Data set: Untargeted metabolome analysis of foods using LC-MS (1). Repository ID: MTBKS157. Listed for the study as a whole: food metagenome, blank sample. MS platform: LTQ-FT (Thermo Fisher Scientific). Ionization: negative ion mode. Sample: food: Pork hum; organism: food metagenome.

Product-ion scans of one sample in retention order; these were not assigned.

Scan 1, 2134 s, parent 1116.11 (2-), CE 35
<mz>624.39 625.49 626.50 1000.49 1030.65 1039.01 1039.71 1048.92 1080.50 1081.58 1087.51 1088.14 1096.54 1097.34 1099.96 1100.79 1494.77 1495.83 1590.80 1591.76 1592.82 1593.92</mz>
<intensity>339 378 124 252 172 228 859 240 290 332 146 298 999 240 567 292 266 248 421 872 817 248</intensity>

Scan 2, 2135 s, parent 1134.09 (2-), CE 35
<mz>611.46 796.43 823.40 856.56 997.55 1009.45 1028.55 1070.12 1072.32 1076.16 1085.75 1089.43 1090.53 1098.17 1100.96 1107.57 1111.74 1113.32 1116.44 1117.30 1119.52 1589.90</mz>
<intensity>100 85 88 102 210 104 172 229 157 148 140 271 912 109 179 371 375 109 999 410 262 91</intensity>

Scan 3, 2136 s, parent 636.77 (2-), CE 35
<mz>564.09 597.02 605.91 610.49 619.05 619.95 627.95</mz>
<intensity>52 45 33 137 999 62 308</intensity>

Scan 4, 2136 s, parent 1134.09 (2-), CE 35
<mz>491.56 659.45 787.72 813.29 934.51 971.05 1046.57 1071.96 1090.54 1091.72 1095.03 1103.47 1107.88 1108.74 1111.67 1112.59 1116.51 1117.51 1530.91 1589.70 1627.72 1964.84</mz>
<intensity>121 126 134 124 202 120 159 210 999 313 140 304 190 139 115 127 963 521 146 160 162 132</intensity>

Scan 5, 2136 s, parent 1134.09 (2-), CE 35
<mz>562.49 611.44 662.33 970.30 988.50 997.56 1015.37 1029.74 1046.64 1061.28 1072.57 1089.51 1090.52 1093.01 1099.52 1103.37 1112.04 1116.42 1117.17 1120.31 1905.23 1994.44</mz>
<intensity>82 112 82 92 72 113 96 87 222 97 210 109 410 75 96 260 209 892 200 204 999 73</intensity>

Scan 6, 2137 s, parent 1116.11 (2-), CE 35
<mz>624.39 625.48 999.95 1039.01 1039.66 1048.80 1079.56 1080.56 1081.51 1087.39 1096.12 1096.80 1099.46 1100.26 1136.57 1494.85 1495.80 1589.89 1590.77 1591.82 1592.77 1737.92</mz>
<intensity>380 394 208 582 247 182 237 384 310 360 757 599 358 271 174 206 190 160 601 999 457 196</intensity>

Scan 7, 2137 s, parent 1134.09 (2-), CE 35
<mz>491.60 787.38 886.52 933.06 999.62 1030.74 1045.35 1046.48 1071.43 1081.23 1084.79 1085.47 1089.49 1090.35 1098.53 1111.47 1115.48 1116.67 1118.65 1297.41 1925.90 1953.61</mz>
<intensity>26 29 23 41 29 25 67 28 64 39 30 26 248 58 25 185 206 33 29 22 21 999</intensity>

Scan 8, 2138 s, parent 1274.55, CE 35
<mz>926.51 944.38 1066.43 1092.43 1093.45 1110.40 1128.50 1141.62 1159.51 1194.54 1212.54 1220.56 1221.54 1238.47 1239.48 1256.51 1257.60</mz>
<intensity>31 37 50 35 58 200 102 23 36 60 65 33 81 340 204 999 109</intensity>

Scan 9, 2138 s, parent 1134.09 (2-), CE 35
<mz>997.64 1028.70 1054.02 1072.82 1073.86 1085.46 1089.95 1090.60 1091.67 1103.34 1105.74 1108.39 1112.67 1113.27 1114.30 1116.70 1117.49 1119.75 1589.90 1982.69 1989.99 1994.53</mz>
<intensity>214 175 164 147 128 220 355 314 228 171 231 210 233 129 158 999 297 132 157 215 160 289</intensity>

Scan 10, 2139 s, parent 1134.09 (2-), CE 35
<mz>1072.27 1089.45 1090.45 1091.79 1102.48 1111.56 1115.49 1116.30 1984.03</mz>
<intensity>29 98 44 29 54 107 81 82 999</intensity>

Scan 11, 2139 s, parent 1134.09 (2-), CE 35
<mz>628.85 822.46 833.06 900.66 934.20 997.65 1015.35 1017.97 1021.39 1044.05 1082.75 1085.08 1090.51 1100.51 1102.90 1110.22 1112.33 1116.04 1116.90 1119.21 1731.75 1996.48</mz>
<intensity>137 122 166 122 109 85 78 122 125 101 66 75 228 107 253 249 659 999 182 115 70 295</intensity>

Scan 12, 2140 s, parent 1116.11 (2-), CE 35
<mz>624.47 625.44 626.45 1000.30 1039.22 1040.03 1049.03 1080.54 1081.71 1087.61 1096.12 1096.76 1099.97 1136.56 1494.89 1495.86 1590.19 1591.07 1591.93 1592.80 1593.73 1738.02</mz>
<intensity>409 464 204 339 787 249 346 310 327 400 443 999 546 167 234 237 168 721 714 753 185 210</intensity>

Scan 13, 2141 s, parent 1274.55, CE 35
<mz>926.47 944.57 1066.49 1092.43 1093.48 1110.45 1111.43 1128.50 1141.54 1159.58 1177.54 1194.49 1212.41 1220.43 1221.48 1230.49 1238.48 1239.47 1255.93 1256.54 1257.56</mz>
<intensity>36 43 59 33 47 222 29 135 20 38 23 46 96 36 93 36 395 262 229 999 166</intensity>

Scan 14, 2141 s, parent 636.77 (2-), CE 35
<mz>563.78 564.52 597.14 606.50 610.60 611.40 619.18 619.92 628.02 628.92</mz>
<intensity>39 49 51 22 134 25 999 242 585 28</intensity>

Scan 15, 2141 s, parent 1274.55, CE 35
<mz>926.58 944.54 1066.46 1092.38 1093.55 1110.43 1111.39 1128.43 1159.44 1194.57 1195.47 1212.47 1213.50 1220.53 1221.51 1230.47 1238.47 1239.46 1240.50 1256.48 1257.51 1258.52</mz>
<intensity>30 39 25 21 42 214 53 121 42 35 22 76 21 28 78 22 306 252 52 999 302 32</intensity>

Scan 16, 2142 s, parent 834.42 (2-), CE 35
<mz>587.95 596.52 597.50 612.49 625.51 637.20 646.00 652.32 652.98 661.09 700.50 709.36 709.99 769.97 815.41 816.28 1193.75 1305.29 1322.63 1323.74 1419.63 1522.66</mz>
<intensity>23 42 43 139 20 29 95 193 20 999 40 193 22 51 52 70 39 25 334 62 23 22</intensity>

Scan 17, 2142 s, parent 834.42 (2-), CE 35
<mz>597.34 612.52 625.42 637.51 646.11 652.54 661.11 661.89 700.51 709.51 770.30 810.46 815.82 816.61 1193.63 1305.70 1306.74 1322.66 1323.64 1324.63</mz>
<intensity>30 117 21 58 58 246 999 29 46 193 26 22 24 64 36 21 23 194 102 28</intensity>

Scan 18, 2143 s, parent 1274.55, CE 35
<mz>926.40 944.34 1066.44 1092.32 1093.40 1110.45 1128.50 1141.47 1159.42 1194.58 1212.44 1220.60 1221.46 1237.69 1238.53 1239.46 1243.56 1255.73 1256.52 1257.60</mz>
<intensity>37 21 36 36 48 185 121 21 39 46 80 42 75 30 309 238 23 243 999 160</intensity>

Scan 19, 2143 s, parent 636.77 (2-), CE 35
<mz>563.82 564.51 597.11 606.08 610.55 619.12 619.93 628.00 628.96</mz>
<intensity>49 37 51 46 128 999 246 604 22</intensity>

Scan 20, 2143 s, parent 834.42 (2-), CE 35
<mz>596.44 612.52 625.52 637.48 646.05 652.30 660.91 661.57 700.54 709.50 769.97 815.61 816.56 1193.68 1305.48 1322.64 1323.68</mz>
<intensity>44 140 35 36 125 189 999 76 49 198 40 86 83 27 47 232 42</intensity>

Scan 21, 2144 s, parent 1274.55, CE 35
<mz>926.51 944.49 1066.51 1093.38 1110.48 1111.45 1128.45 1129.56 1159.46 1194.48 1195.49 1212.53 1213.45 1220.55 1221.44 1222.65 1238.54 1239.48 1240.56 1256.53 1257.53 1258.53</mz>
<intensity>29 26 37 35 174 65 160 27 35 44 21 79 29 34 100 34 305 300 67 999 379 34</intensity>

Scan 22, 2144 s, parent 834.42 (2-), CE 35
<mz>328.27 596.51 597.69 612.50 625.52 637.33 646.11 652.51 661.10 700.60 709.62 770.19 816.54 1305.58 1322.66 1323.63</mz>
<intensity>26 35 28 120 22 21 127 210 999 44 215 41 67 33 227 118</intensity>

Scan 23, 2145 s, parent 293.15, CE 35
<mz>106.90 130.03 134.06 141.03 143.03 187.11 232.18 249.26 275.17</mz>
<intensity>312 827 31 330 75 999 126 373 62</intensity>

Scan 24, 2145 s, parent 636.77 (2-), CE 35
<mz>564.10 570.66 597.17 606.21 610.67 611.45 619.19 619.92 628.03</mz>
<intensity>60 23 47 33 149 21 999 210 404</intensity>

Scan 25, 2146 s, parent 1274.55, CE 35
<mz>926.48 944.46 1066.45 1092.40 1093.40 1110.45 1111.45 1128.40 1159.48 1194.50 1195.44 1212.46 1213.58 1220.47 1221.51 1238.55 1239.54 1240.55 1256.52 1257.51 1258.61</mz>
<intensity>29 31 26 34 40 164 55 130 45 52 21 74 24 24 87 342 234 42 999 328 20</intensity>

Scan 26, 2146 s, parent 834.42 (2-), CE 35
<mz>328.23 596.53 612.38 625.38 637.35 646.01 652.23 660.93 661.59 700.37 709.29 769.98 811.28 812.11 815.42 816.41 817.17 1193.37 1305.69 1322.62 1323.63 1419.74</mz>
<intensity>29 41 104 40 33 135 188 999 164 30 188 64 28 26 56 103 27 29 72 339 76 32</intensity>

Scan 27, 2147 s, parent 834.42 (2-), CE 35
<mz>328.27 596.09 612.39 613.07 625.62 646.17 652.32 652.99 661.09 701.04 709.57 769.86 770.52 803.04 810.73 816.57 817.64 1193.54 1305.52 1306.66 1322.60 1323.66</mz>
<intensity>27 22 69 27 50 97 159 73 999 20 191 26 32 21 23 77 29 22 33 36 215 122</intensity>

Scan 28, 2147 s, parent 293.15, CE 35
<mz>107.02 129.99 141.07 143.18 187.06 232.11 249.19 275.16</mz>
<intensity>257 894 306 62 999 155 393 62</intensity>

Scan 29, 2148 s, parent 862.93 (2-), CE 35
<mz>385.24 597.58 612.39 625.43 645.99 652.36 660.98 700.53 709.47 789.50 798.72 804.78 813.66 839.16 844.38 845.16 848.10 1305.04 1305.80 1322.60 1323.62 1419.59</mz>
<intensity>90 59 234 56 107 231 999 65 211 49 139 150 417 105 107 314 80 52 97 720 146 91</intensity>

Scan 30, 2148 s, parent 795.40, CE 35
<mz>340.99 439.44 469.28 535.36 536.37 553.50 565.30 566.40 583.41 633.24 650.47 662.40 663.36 680.43 755.47 765.60 770.80 776.61 777.38 778.27 786.25</mz>
<intensity>29 24 34 64 152 497 71 36 155 59 542 50 38 999 21 80 21 31 98 71 42</intensity>

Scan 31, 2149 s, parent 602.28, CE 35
<mz>277.23 358.35 376.23 454.32 470.39 480.42 486.53 487.31 542.84 548.24 549.27 558.50 565.34 566.36 567.44 570.53 579.70 583.40 584.38 585.35 592.70 593.38</mz>
<intensity>967 76 52 109 61 61 63 210 39 75 54 49 227 176 90 63 63 999 393 53 102 61</intensity>

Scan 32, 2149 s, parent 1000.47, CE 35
<mz>773.45 791.55 809.49 853.40 871.40 920.52 938.61 956.50 964.36 968.97 978.32 982.47 985.41</mz>
<intensity>23 22 170 553 47 108 222 266 253 24 70 999 34</intensity>

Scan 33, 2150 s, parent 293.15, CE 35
<mz>107.01 130.00 141.09 143.03 162.06 187.11 232.18 248.61 249.24 275.26 276.22</mz>
<intensity>389 931 277 76 20 999 205 24 489 57 24</intensity>

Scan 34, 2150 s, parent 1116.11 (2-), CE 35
<mz>496.42 624.46 625.45 642.49 999.44 1038.04 1038.80 1079.58 1080.58 1086.23 1087.31 1095.48 1096.40 1098.83 1099.73 1134.58 1135.78 1492.79 1493.75 1589.79 1590.75 1591.77</mz>
<intensity>111 546 182 105 221 227 462 301 173 177 189 999 130 444 156 183 105 163 189 763 755 255</intensity>

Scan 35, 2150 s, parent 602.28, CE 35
<mz>277.23 358.17 376.34 381.40 451.82 454.17 455.55 470.50 484.25 486.59 487.41 549.30 557.33 558.47 565.33 566.31 567.41 571.35 579.54 583.38 584.32 592.39</mz>
<intensity>921 189 44 44 58 91 78 86 85 68 344 46 60 82 170 268 43 46 138 999 507 160</intensity>

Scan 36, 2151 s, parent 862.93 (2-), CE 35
<mz>385.33 597.49 612.52 645.85 652.31 660.96 661.60 709.47 798.61 804.75 813.67 814.54 831.29 839.88 841.24 844.78 845.42 847.82 1305.57 1322.65 1323.72 1419.57</mz>
<intensity>81 68 118 61 174 999 98 90 230 287 792 60 78 62 164 202 139 59 126 594 122 139</intensity>

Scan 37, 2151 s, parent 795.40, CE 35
<mz>439.53 535.43 536.39 553.44 565.32 566.37 583.41 633.44 650.47 662.43 663.37 665.02 680.40 713.47 764.07 765.40 768.74 776.09 777.24 777.90 778.59 786.54</mz>
<intensity>32 69 118 450 53 48 157 60 581 75 83 31 999 40 57 66 39 38 100 57 37 53</intensity>

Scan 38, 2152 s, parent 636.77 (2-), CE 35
<mz>563.78 597.02 605.96 610.28 618.95 627.83</mz>
<intensity>50 51 46 120 999 92</intensity>

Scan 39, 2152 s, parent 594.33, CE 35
<mz>283.26 364.35 382.33 435.41 479.36 576.33</mz>
<intensity>112 61 999 23 302 24</intensity>

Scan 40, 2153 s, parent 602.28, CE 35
<mz>277.15 354.45 358.21 376.33 454.30 455.24 486.51 487.28 504.31 514.53 548.58 557.47 558.39 565.24 566.34 567.40 570.77 572.31 579.54 583.39 584.38 592.74</mz>
<intensity>999 50 165 82 52 47 52 314 42 62 81 57 78 174 90 43 102 40 107 681 388 100</intensity>

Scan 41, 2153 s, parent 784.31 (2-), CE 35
<mz>456.18 589.06 635.75 644.45 653.53 662.50 693.51 702.35 702.99 709.97 711.61 745.63 757.63 760.51 766.49 775.38 776.01 947.50 1076.29 1077.29 1094.43 1205.50</mz>
<intensity>30 59 27 60 231 51 42 178 90 72 27 42 51 40 869 999 110 30 91 32 31 36</intensity>

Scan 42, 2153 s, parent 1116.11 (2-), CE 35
<mz>496.35 624.44 625.51 642.50 999.14 1038.25 1039.05 1047.99 1079.60 1080.64 1086.30 1093.86 1095.43 1097.39 1098.59 1099.46 1134.70 1135.66 1492.79 1493.77 1589.82 1590.79</mz>
<intensity>108 484 159 101 215 454 133 187 279 135 367 95 783 105 419 235 153 97 179 151 999 554</intensity>

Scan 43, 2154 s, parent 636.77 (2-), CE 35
<mz>563.86 596.96 606.08 610.31 618.95 619.93 627.79</mz>
<intensity>50 66 39 125 999 23 104</intensity>

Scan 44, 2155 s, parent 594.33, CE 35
<mz>283.29 364.31 382.38 435.33 479.31 576.37</mz>
<intensity>100 64 999 25 391 33</intensity>

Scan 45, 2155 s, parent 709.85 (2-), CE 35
<mz>456.88 514.53 523.49 570.58 579.01 579.78 587.97 588.74 636.47 637.10 645.46 646.12 679.41 692.52 700.52 701.42 914.56 1011.57 1176.69 1177.70 1273.59 1274.65</mz>
<intensity>106 204 183 214 999 98 867 179 164 140 550 141 130 273 137 201 96 188 108 100 590 356</intensity>

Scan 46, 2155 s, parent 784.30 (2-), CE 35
<mz>327.34 456.20 589.08 644.43 653.45 693.32 702.34 703.04 709.97 711.16 757.38 760.41 765.76 766.36 767.01 775.50 947.35 1076.45</mz>
<intensity>23 40 31 23 166 36 147 38 55 38 53 32 65 886 165 999 23 76</intensity>

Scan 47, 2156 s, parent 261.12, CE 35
<mz>90.99 113.97 129.94 131.04 146.03 172.08 199.96 203.08 204.03 213.09 217.11 243.19</mz>
<intensity>162 999 130 63 27 127 42 29 21 55 79 154</intensity>

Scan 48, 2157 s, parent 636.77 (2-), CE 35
<mz>563.92 596.92 605.94 610.29 610.89 618.96 627.88</mz>
<intensity>44 69 42 126 34 999 94</intensity>

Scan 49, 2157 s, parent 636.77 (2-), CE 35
<mz>563.81 596.96 606.21 610.22 610.94 619.07 619.90 627.97</mz>
<intensity>43 49 37 89 58 999 99 278</intensity>

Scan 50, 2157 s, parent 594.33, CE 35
<mz>228.25 283.24 364.40 382.31 479.33 576.34</mz>
<intensity>21 106 83 999 310 26</intensity>

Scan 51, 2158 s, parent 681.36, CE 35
<mz>325.25 354.28 370.26 439.39 451.30 469.33 536.31 537.45 566.33 662.53 663.32 671.96</mz>
<intensity>61 27 24 395 58 999 48 24 744 28 33 34</intensity>

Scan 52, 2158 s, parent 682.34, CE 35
<mz>439.35 440.40 451.34 469.34 470.36 536.37 537.29 566.33 567.42 594.37 620.51 638.37 664.36</mz>
<intensity>180 47 20 580 136 21 24 452 101 198 24 999 28</intensity>

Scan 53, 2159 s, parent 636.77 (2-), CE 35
<mz>564.02 570.59 597.09 606.11 610.55 619.08 619.94 627.97</mz>
<intensity>80 20 38 38 161 999 87 257</intensity>

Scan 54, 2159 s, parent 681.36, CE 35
<mz>325.32 370.34 421.27 439.32 451.36 469.35 536.36 537.41 566.33 662.59</mz>
<intensity>65 22 23 386 58 999 42 27 678 22</intensity>

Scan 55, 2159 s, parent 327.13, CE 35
<mz>119.05 146.07 163.00 164.01 177.10 180.02 191.04 221.12 266.13 283.18 309.11 310.11</mz>
<intensity>110 24 380 38 25 647 999 663 159 762 42 30</intensity>

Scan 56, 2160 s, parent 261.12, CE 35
<mz>91.00 113.93 130.01 131.07 145.97 172.09 200.03 217.08 243.17 244.14</mz>
<intensity>200 999 54 27 32 133 79 47 203 43</intensity>

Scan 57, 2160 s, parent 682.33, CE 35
<mz>325.28 439.34 440.51 451.43 469.35 470.37 536.38 537.47 566.31 567.42 594.38 638.43 663.34 664.40</mz>
<intensity>23 293 68 42 812 179 34 27 676 168 233 999 24 29</intensity>

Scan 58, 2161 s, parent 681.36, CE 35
<mz>325.34 370.28 439.32 451.36 469.33 536.34 537.50 566.33 663.42</mz>
<intensity>63 29 438 68 999 51 24 758 26</intensity>

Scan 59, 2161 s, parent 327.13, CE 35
<mz>119.01 146.14 163.07 164.06 177.01 180.08 191.06 221.13 266.16 283.23 309.28</mz>
<intensity>112 25 334 43 22 747 999 640 148 880 25</intensity>

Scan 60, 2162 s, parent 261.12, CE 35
<mz>91.03 113.99 130.00 131.03 146.06 169.18 172.11 200.07 217.16 243.11 244.21</mz>
<intensity>174 999 54 36 26 25 115 59 69 225 38</intensity>

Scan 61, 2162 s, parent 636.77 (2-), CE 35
<mz>564.00 597.09 606.10 610.44 619.10 619.91 627.96</mz>
<intensity>55 82 32 155 999 87 279</intensity>

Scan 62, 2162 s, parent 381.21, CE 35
<mz>114.01 266.17 337.24</mz>
<intensity>42 999 53</intensity>

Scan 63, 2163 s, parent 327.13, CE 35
<mz>118.96 162.98 163.99 177.12 180.06 191.13 221.07 266.14 283.23 309.23 310.26</mz>
<intensity>81 340 49 31 616 999 593 104 766 25 20</intensity>
